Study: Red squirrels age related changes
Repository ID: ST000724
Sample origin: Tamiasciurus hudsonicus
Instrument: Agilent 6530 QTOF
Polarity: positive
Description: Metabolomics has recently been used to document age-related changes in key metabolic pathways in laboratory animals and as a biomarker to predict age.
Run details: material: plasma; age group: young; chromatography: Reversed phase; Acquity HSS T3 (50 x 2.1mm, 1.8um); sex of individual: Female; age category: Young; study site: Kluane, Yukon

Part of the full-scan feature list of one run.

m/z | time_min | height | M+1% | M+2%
716.559 | 24.28 | 3.5e3 | - | -
873.524 | 24.28 | 3.3e3 | - | -
874.494 | 24.28 | 3.2e3 | 63 | 68
786.027 | 24.28 | 3.0e3 | 57 | -
98.962 | 24.28 | 2.8e3 | - | -
188.979 | 24.28 | 2.7e3 | - | -
608.996 | 24.28 | 2.4e3 | - | -
144.968 | 24.28 | 2.3e3 | - | -
99.969 | 24.29 | 1.6e4 | - | -
794.566 | 24.29 | 1.4e4 | 53 | 45
140.995 | 24.29 | 1.4e4 | - | -
141.959 | 24.29 | 1.3e4 | - | -
816.546 | 24.29 | 9.9e3 | - | -
173.961 | 24.29 | 8.1e3 | - | -
776.540 | 24.29 | 5.8e3 | 86 | -
159.982 | 24.29 | 5.5e3 | - | -
780.040 | 24.29 | 5.4e3 | - | -
167.009 | 24.29 | 4.2e3 | - | -
143.029 | 24.29 | 3.4e3 | - | -
138.972 | 24.29 | 3.3e3 | - | -
205.989 | 24.29 | 2.9e3 | - | -
214.988 | 24.29 | 2.8e3 | - | -
450.301 | 24.29 | 2.7e3 | - | -
133.930 | 24.29 | 2.6e3 | - | -
127.957 | 24.29 | 8.4e3 | - | -
182.970 | 24.29 | 6.3e3 | - | -
174.958 | 24.29 | 5.2e3 | - | -
116.986 | 24.29 | 5.0e3 | - | -
818.555 | 24.29 | 3.5e3 | 60 | 84
113.976 | 24.29 | 3.4e3 | - | -
176.953 | 24.29 | 3.3e3 | - | -
139.983 | 24.29 | 2.4e3 | - | -
97.969 | 24.29 | 2.3e3 | - | -
142.990 | 24.30 | 5.4e3 | - | -
763.049 | 24.30 | 3.8e3 | 120 | -
818.562 | 24.30 | 3.7e3 | 56 | -
800.531 | 24.30 | 3.7e3 | - | -
738.546 | 24.30 | 3.3e3 | - | -
126.985 | 24.30 | 3.2e3 | - | -
772.037 | 24.30 | 2.8e3 | 63 | 65
402.771 | 24.30 | 2.5e3 | 47 | -
404.763 | 24.31 | 7.6e3 | 46 | -
381.258 | 24.31 | 4.3e3 | 45 | -
798.539 | 24.31 | 3.4e3 | 67 | -
792.041 | 24.31 | 3.4e3 | - | -
790.554 | 24.31 | 3.0e3 | - | -
775.049 | 24.32 | 6.1e3 | 94 | -
401.769 | 24.32 | 4.5e3 | 48 | -
788.542 | 24.32 | 4.0e3 | - | -
789.033 | 24.32 | 3.5e3 | - | -
908.496 | 24.34 | 4.1e3 | 58 | 63
947.498 | 24.34 | 3.0e3 | 75 | -
847.536 | 24.34 | 2.8e3 | 74 | -
878.564 | 24.34 | 2.5e3 | 60 | -
825.542 | 24.34 | 1.5e4 | 106 | -
431.749 | 24.34 | 8.9e3 | - | -
385.168 | 24.34 | 6.4e3 | 24 | 45
835.032 | 24.34 | 6.1e3 | 109 | -
430.748 | 24.34 | 5.3e3 | 56 | -
890.519 | 24.34 | 4.4e3 | 58 | 25
896.533 | 24.34 | 3.9e3 | 60 | -
444.258 | 24.34 | 3.3e3 | 68 | -
424.758 | 24.34 | 2.8e3 | - | -
859.534 | 24.34 | 2.4e3 | 94 | -
764.525 | 24.35 | 1.4e4 | 49 | -
591.263 | 24.35 | 1.0e4 | 39 | 14
856.578 | 24.35 | 7.1e3 | 53 | -
781.046 | 24.35 | 4.2e3 | 59 | -
787.521 | 24.35 | 3.0e3 | - | -
435.770 | 24.35 | 2.3e3 | 64 | -
378.273 | 24.36 | 8.7e3 | - | -
854.564 | 24.36 | 8.3e3 | 57 | -
817.046 | 24.36 | 6.3e3 | 99 | -
822.531 | 24.36 | 5.8e3 | - | -
773.572 | 24.36 | 4.0e3 | - | -
407.771 | 24.36 | 2.6e3 | - | -
813.541 | 24.37 | 1.2e4 | 94 | -
823.534 | 24.37 | 5.9e3 | 69 | -
769.048 | 24.37 | 2.7e3 | 101 | -
821.537 | 24.37 | 2.4e3 | - | -
820.550 | 24.37 | 2.4e3 | - | -
816.044 | 24.37 | 2.3e3 | - | -
361.168 | 24.38 | 9.5e3 | 21 | 41
419.749 | 24.38 | 8.9e3 | - | -
418.749 | 24.38 | 5.7e3 | 52 | -
420.748 | 24.38 | 4.6e3 | - | -
811.029 | 24.39 | 9.3e3 | 61 | 19
810.027 | 24.39 | 2.9e3 | - | -
720.556 | 24.41 | 6.0e3 | 45 | -
789.545 | 24.41 | 4.6e3 | 106 | -
740.525 | 24.41 | 4.4e3 | 40 | -
799.028 | 24.41 | 3.0e3 | 78 | -
716.524 | 24.49 | 8.8e3 | 49 | -
786.531 | 24.50 | 8.7e3 | 95 | -
770.569 | 24.50 | 3.7e3 | 52 | -
786.030 | 24.50 | 2.7e3 | - | -
770.053 | 24.50 | 2.7e3 | - | -
804.552 | 24.51 | 1.4e4 | 69 | -
478.329 | 24.51 | 1.2e4 | 25 | 6
407.749 | 24.51 | 5.8e3 | 45 | -
591.263 | 24.51 | 5.5e3 | 44 | -
381.352 | 24.51 | 3.8e3 | 29 | -
420.260 | 24.51 | 3.6e3 | - | -
799.034 | 24.51 | 3.1e3 | - | -
789.538 | 24.51 | 3.0e3 | 97 | -
754.576 | 24.51 | 2.9e3 | 59 | -
408.747 | 24.51 | 2.8e3 | 52 | -
860.497 | 24.51 | 2.8e3 | 49 | 59
842.534 | 24.51 | 2.8e3 | 53 | -
410.761 | 24.51 | 2.7e3 | 50 | -
854.567 | 24.51 | 2.3e3 | 57 | 26
792.588 | 24.52 | 1.0e4 | 49 | -
184.985 | 24.52 | 9.6e3 | 8 | 43
168.982 | 24.52 | 8.4e3 | 17 | -
84.960 | 24.52 | 7.3e3 | - | -
145.954 | 24.52 | 4.2e3 | - | -
406.747 | 24.52 | 3.9e3 | 54 | -
99.969 | 24.52 | 3.9e3 | - | -
140.994 | 24.52 | 3.8e3 | - | -
127.957 | 24.52 | 2.5e3 | - | -
802.548 | 24.53 | 1.3e4 | 93 | -
143.959 | 24.53 | 1.1e4 | - | -
806.056 | 24.53 | 4.7e3 | - | -
820.580 | 24.53 | 4.5e3 | 56 | -
141.959 | 24.53 | 3.8e3 | - | -
814.559 | 24.53 | 2.5e3 | - | -
828.057 | 24.54 | 6.4e3 | 74 | -
361.167 | 24.54 | 4.0e3 | - | -
836.542 | 24.54 | 3.5e3 | 90 | -
432.756 | 24.54 | 3.2e3 | 73 | -
772.584 | 24.54 | 8.2e3 | 53 | 18
791.049 | 24.54 | 3.3e3 | - | -
730.575 | 24.54 | 2.6e3 | 74 | -
766.540 | 24.55 | 1.5e4 | 45 | -
768.567 | 24.55 | 1.0e4 | - | -
815.557 | 24.55 | 7.1e3 | 88 | -
824.541 | 24.55 | 4.8e3 | 75 | -
788.597 | 24.62 | 6.9e3 | - | -
812.547 | 24.63 | 1.0e4 | 81 | -
431.386 | 24.63 | 8.3e3 | 32 | -
504.346 | 24.64 | 1.1e4 | 29 | -
431.390 | 24.64 | 8.2e3 | 32 | -
337.168 | 24.64 | 7.6e3 | - | -
420.757 | 24.64 | 5.8e3 | 39 | -
805.059 | 24.64 | 4.2e3 | - | -
764.525 | 24.64 | 4.1e3 | 55 | -
430.381 | 24.64 | 3.8e3 | - | -
339.167 | 24.64 | 3.6e3 | - | -
421.757 | 24.64 | 2.6e3 | 56 | -
886.515 | 24.64 | 2.4e3 | 63 | 71
791.053 | 24.64 | 2.4e3 | - | -
143.959 | 24.64 | 1.6e4 | - | -
748.535 | 24.64 | 6.1e3 | 48 | -
141.960 | 24.64 | 5.5e3 | - | -
145.955 | 24.64 | 5.4e3 | - | -
186.982 | 24.64 | 5.1e3 | - | -
419.757 | 24.64 | 4.6e3 | 51 | -
777.066 | 24.64 | 4.3e3 | 110 | -
140.995 | 24.64 | 4.1e3 | - | -
385.281 | 24.64 | 3.9e3 | 54 | -
127.957 | 24.64 | 3.4e3 | - | -
433.269 | 24.64 | 3.2e3 | 77 | -
783.044 | 24.64 | 2.6e3 | - | -
868.541 | 24.64 | 2.5e3 | 59 | 27
791.565 | 24.64 | 2.5e3 | - | -
173.961 | 24.64 | 2.3e3 | - | -
184.986 | 24.65 | 1.2e4 | - | -
168.982 | 24.65 | 1.0e4 | 18 | -
84.960 | 24.65 | 9.1e3 | - | -
617.279 | 24.65 | 5.8e3 | 46 | 18
99.969 | 24.65 | 5.5e3 | - | -
842.567 | 24.65 | 3.1e3 | - | -
798.055 | 24.65 | 3.0e3 | 54 | -
825.054 | 24.65 | 2.9e3 | - | -
821.586 | 24.66 | 9.4e3 | 70 | 40
381.353 | 24.66 | 7.9e3 | 29 | -
815.559 | 24.66 | 4.7e3 | - | -
423.770 | 24.66 | 4.2e3 | 54 | -
826.576 | 24.66 | 3.4e3 | - | -
795.051 | 24.67 | 2.5e3 | - | -
925.515 | 24.68 | 4.2e3 | 79 | -
827.567 | 24.68 | 2.4e3 | - | -
824.558 | 24.69 | 3.0e3 | - | -
780.073 | 24.69 | 2.9e3 | - | -
591.264 | 24.69 | 6.9e3 | 48 | 14
805.562 | 24.70 | 4.1e3 | - | -
794.046 | 24.70 | 2.7e3 | - | -
770.573 | 24.70 | 2.3e3 | 47 | -
718.575 | 24.71 | 5.7e3 | 50 | -
782.048 | 24.71 | 2.8e3 | - | -
828.559 | 24.71 | 2.7e3 | 71 | -
746.531 | 24.72 | 5.0e3 | - | -
778.556 | 24.72 | 2.6e3 | 72 | -
782.058 | 24.72 | 2.5e3 | - | -
417.769 | 24.74 | 7.4e3 | 59 | -
816.576 | 24.74 | 4.9e3 | 58 | -
810.053 | 24.74 | 3.4e3 | - | -
823.061 | 24.75 | 2.6e3 | - | -
386.761 | 24.76 | 7.3e3 | 45 | -
764.555 | 24.76 | 4.2e3 | 56 | -
530.362 | 24.76 | 2.9e3 | 35 | -
813.049 | 24.76 | 2.8e3 | - | -
820.049 | 24.78 | 3.9e3 | - | -
792.057 | 24.79 | 1.0e4 | - | -
700.528 | 24.79 | 9.9e3 | 41 | -
337.168 | 24.79 | 7.9e3 | 21 | 43
776.583 | 24.79 | 5.0e3 | - | -
808.043 | 24.79 | 2.3e3 | - | -
492.346 | 24.79 | 9.7e3 | 34 | 9
800.556 | 24.79 | 7.0e3 | 80 | -
605.280 | 24.79 | 6.0e3 | 44 | 13
414.757 | 24.79 | 5.8e3 | 51 | -
730.542 | 24.79 | 4.6e3 | - | -
798.054 | 24.79 | 4.0e3 | - | -
427.268 | 24.79 | 3.9e3 | 67 | -
820.060 | 24.80 | 4.4e3 | - | -
799.583 | 24.80 | 4.1e3 | - | -
415.756 | 24.80 | 3.3e3 | - | -
913.520 | 24.80 | 2.8e3 | 67 | 44
874.515 | 24.80 | 2.6e3 | - | -
722.510 | 24.80 | 2.6e3 | 47 | -
813.599 | 24.81 | 1.0e4 | - | -
413.757 | 24.81 | 4.3e3 | 49 | -
814.067 | 24.81 | 4.0e3 | 152 | -
793.057 | 24.81 | 3.2e3 | - | -
463.375 | 24.81 | 2.9e3 | - | -
173.962 | 24.82 | 5.1e3 | - | -
116.986 | 24.82 | 4.7e3 | - | -
101.965 | 24.82 | 4.4e3 | - | -
830.069 | 24.82 | 3.3e3 | - | -
433.764 | 24.82 | 3.3e3 | 50 | -
821.053 | 24.82 | 3.3e3 | - | -
174.960 | 24.82 | 2.4e3 | - | -
398.768 | 24.82 | 2.3e3 | 49 | -
145.954 | 24.83 | 1.2e4 | 7 | 15
99.969 | 24.83 | 1.1e4 | - | -
141.959 | 24.83 | 1.0e4 | - | -
140.995 | 24.83 | 9.5e3 | - | -
403.771 | 24.83 | 7.4e3 | 52 | -
127.958 | 24.83 | 6.5e3 | - | -
504.346 | 24.83 | 5.1e3 | 28 | 18
436.777 | 24.83 | 4.3e3 | 59 | -
182.973 | 24.83 | 4.3e3 | - | -
816.569 | 24.83 | 4.0e3 | 67 | -
142.990 | 24.83 | 3.9e3 | - | -
167.010 | 24.83 | 3.4e3 | - | -
159.983 | 24.83 | 3.4e3 | - | -
815.572 | 24.83 | 3.1e3 | - | -
786.050 | 24.83 | 3.0e3 | 55 | -
617.281 | 24.83 | 3.0e3 | 42 | -
113.976 | 24.83 | 2.8e3 | - | -
363.182 | 24.83 | 2.7e3 | - | -
138.972 | 24.83 | 2.6e3 | - | -
126.985 | 24.83 | 2.4e3 | - | -
809.060 | 24.84 | 2.9e3 | - | -
860.605 | 24.84 | 2.7e3 | 69 | -
841.572 | 24.84 | 2.3e3 | 64 | -
805.066 | 24.84 | 5.0e3 | 82 | -
823.596 | 24.84 | 4.2e3 | - | -
796.049 | 24.84 | 2.6e3 | 71 | -
706.576 | 24.84 | 2.4e3 | 46 | -
850.554 | 24.84 | 2.4e3 | 61 | -
750.544 | 24.85 | 1.4e4 | 47 | 16
766.573 | 24.85 | 9.7e3 | - | -
391.775 | 24.85 | 3.2e3 | 26 | -
788.545 | 24.93 | 1.1e4 | 99 | -
771.573 | 24.93 | 6.2e3 | 87 | -
718.538 | 24.93 | 5.9e3 | 49 | 14
780.784 | 24.93 | 2.3e3 | - | -
339.183 | 24.94 | 1.1e4 | 21 | 42
702.544 | 24.94 | 1.0e4 | 43 | 11
781.569 | 24.94 | 6.0e3 | - | -
787.556 | 24.94 | 3.7e3 | - | -
788.045 | 24.94 | 3.2e3 | - | -
777.636 | 24.94 | 2.4e3 | - | -
591.264 | 24.94 | 7.3e3 | 46 | 14
407.756 | 24.94 | 5.9e3 | - | -
421.267 | 24.94 | 5.5e3 | 74 | -
844.543 | 24.94 | 4.6e3 | - | -
862.513 | 24.94 | 3.3e3 | - | -
901.515 | 24.94 | 2.5e3 | 69 | -
804.564 | 24.95 | 4.5e3 | 60 | -
791.561 | 24.95 | 2.8e3 | - | -
401.766 | 24.95 | 2.3e3 | 34 | -
726.546 | 24.96 | 8.5e3 | 50 | -
733.619 | 24.96 | 7.0e3 | - | -
734.604 | 24.96 | 4.7e3 | - | -
850.553 | 24.96 | 2.9e3 | - | -
817.064 | 24.97 | 9.1e3 | - | -
819.583 | 24.97 | 7.0e3 | - | -
425.768 | 24.97 | 6.7e3 | 53 | -
748.584 | 24.97 | 6.3e3 | - | -
127.957 | 24.97 | 5.7e3 | - | -
797.068 | 24.97 | 5.2e3 | - | -
807.569 | 24.97 | 4.8e3 | - | -
173.961 | 24.97 | 4.4e3 | - | -
826.054 | 24.97 | 4.2e3 | - | -
142.991 | 24.97 | 3.6e3 | - | -
738.543 | 24.97 | 2.8e3 | 57 | -
800.070 | 24.97 | 2.8e3 | - | -
814.067 | 24.97 | 2.7e3 | - | -
807.053 | 24.97 | 2.4e3 | - | -
416.781 | 24.98 | 1.3e4 | 51 | -
758.572 | 24.98 | 1.2e4 | - | -
99.969 | 24.98 | 9.4e3 | - | -
797.599 | 24.98 | 8.9e3 | - | -
506.361 | 24.98 | 5.8e3 | 36 | -
825.566 | 24.98 | 4.7e3 | - | -
820.074 | 24.98 | 4.4e3 | - | -
426.768 | 24.98 | 3.9e3 | 43 | -
843.556 | 24.98 | 2.4e3 | 66 | -
834.074 | 24.99 | 4.1e3 | - | -
182.970 | 24.99 | 4.0e3 | - | -
853.569 | 24.99 | 3.4e3 | 90 | -
603.299 | 24.99 | 3.3e3 | 42 | -
116.986 | 24.99 | 3.3e3 | - | -
445.765 | 24.99 | 3.1e3 | 65 | -
145.954 | 24.99 | 1.2e4 | 9 | -
186.981 | 24.99 | 9.7e3 | 14 | 17
141.959 | 24.99 | 8.6e3 | - | -
140.995 | 24.99 | 8.4e3 | - | -
159.983 | 24.99 | 3.9e3 | - | -
101.965 | 24.99 | 3.8e3 | - | -
732.589 | 24.99 | 3.7e3 | - | -
619.293 | 24.99 | 3.3e3 | 45 | -
167.010 | 24.99 | 3.2e3 | - | -
842.562 | 24.99 | 3.1e3 | 80 | -
126.986 | 24.99 | 2.8e3 | - | -
752.560 | 25.00 | 1.1e4 | 49 | -
767.598 | 25.00 | 5.4e3 | - | -
838.600 | 25.00 | 4.5e3 | - | -
801.600 | 25.00 | 4.2e3 | - | -
756.586 | 25.00 | 3.1e3 | - | -
820.583 | 25.01 | 1.2e4 | 58 | -
774.594 | 25.01 | 1.0e4 | 49 | -
822.596 | 25.01 | 9.8e3 | 55 | -
404.781 | 25.01 | 6.0e3 | 44 | -
793.061 | 25.01 | 4.4e3 | 46 | -
617.281 | 25.01 | 4.1e3 | 44 | -
830.573 | 25.01 | 4.0e3 | - | -
860.606 | 25.01 | 3.9e3 | 49 | -
833.075 | 25.01 | 3.3e3 | - | -
819.064 | 25.01 | 2.8e3 | - | -
822.075 | 25.01 | 2.5e3 | - | -
392.286 | 25.01 | 2.4e3 | - | -
504.346 | 25.02 | 1.2e4 | 28 | -
805.572 | 25.02 | 9.4e3 | 96 | -
413.775 | 25.02 | 6.0e3 | - | -
815.059 | 25.02 | 4.0e3 | 58 | -
420.765 | 25.02 | 3.2e3 | - | -
750.550 | 25.02 | 3.2e3 | - | -
434.272 | 25.02 | 3.0e3 | 87 | -
888.525 | 25.02 | 2.4e3 | - | -
781.585 | 25.03 | 2.7e3 | - | -
424.777 | 25.04 | 1.2e4 | 56 | -
818.072 | 25.04 | 8.9e3 | - | -
826.560 | 25.04 | 5.5e3 | 74 | -
433.764 | 25.04 | 2.3e3 | - | -
728.558 | 25.04 | 3.0e3 | 46 | -
829.571 | 25.05 | 5.1e3 | 87 | -
768.554 | 25.09 | 1.0e4 | 48 | -
815.060 | 25.20 | 7.7e3 | 59 | 21
766.538 | 25.21 | 6.6e3 | 49 | -
785.048 | 25.21 | 2.7e3 | - | -
798.088 | 25.21 | 2.6e3 | - | -
799.598 | 25.21 | 2.4e3 | - | -
679.942 | 25.21 | 2.3e3 | 79 | -
824.613 | 25.22 | 6.7e3 | - | -
817.571 | 25.22 | 4.7e3 | 86 | -
422.763 | 25.22 | 3.6e3 | 53 | -
827.065 | 25.22 | 3.2e3 | - | -
770.597 | 25.22 | 3.2e3 | - | -
506.361 | 25.23 | 1.4e4 | 29 | 7
421.764 | 25.23 | 7.1e3 | 51 | -
783.596 | 25.23 | 5.4e3 | - | -
420.764 | 25.23 | 4.8e3 | 53 | -
839.607 | 25.23 | 4.7e3 | - | -
424.778 | 25.23 | 4.6e3 | 52 | -
826.577 | 25.23 | 3.2e3 | - | -
804.573 | 25.23 | 3.2e3 | - | -
814.056 | 25.23 | 3.1e3 | - | -
720.591 | 25.24 | 1.5e4 | 49 | 12
337.168 | 25.24 | 8.1e3 | 23 | -
766.554 | 25.24 | 5.2e3 | - | -
434.276 | 25.24 | 5.1e3 | - | -
761.591 | 25.24 | 4.9e3 | - | -
830.580 | 25.24 | 4.2e3 | 99 | -
834.082 | 25.24 | 3.2e3 | 66 | -
437.785 | 25.25 | 4.8e3 | 56 | -
870.558 | 25.25 | 3.6e3 | 56 | 26
742.572 | 25.25 | 3.6e3 | 45 | -
840.066 | 25.25 | 2.8e3 | 53 | -
847.561 | 25.25 | 2.3e3 | - | -
740.561 | 25.25 | 3.9e3 | 47 | -
760.589 | 25.26 | 1.0e4 | - | -
827.572 | 25.26 | 5.0e3 | - | -
795.592 | 25.26 | 3.4e3 | - | -
803.581 | 25.27 | 3.1e3 | 64 | -
799.577 | 25.29 | 6.7e3 | 82 | -
828.072 | 25.29 | 4.6e3 | 91 | -
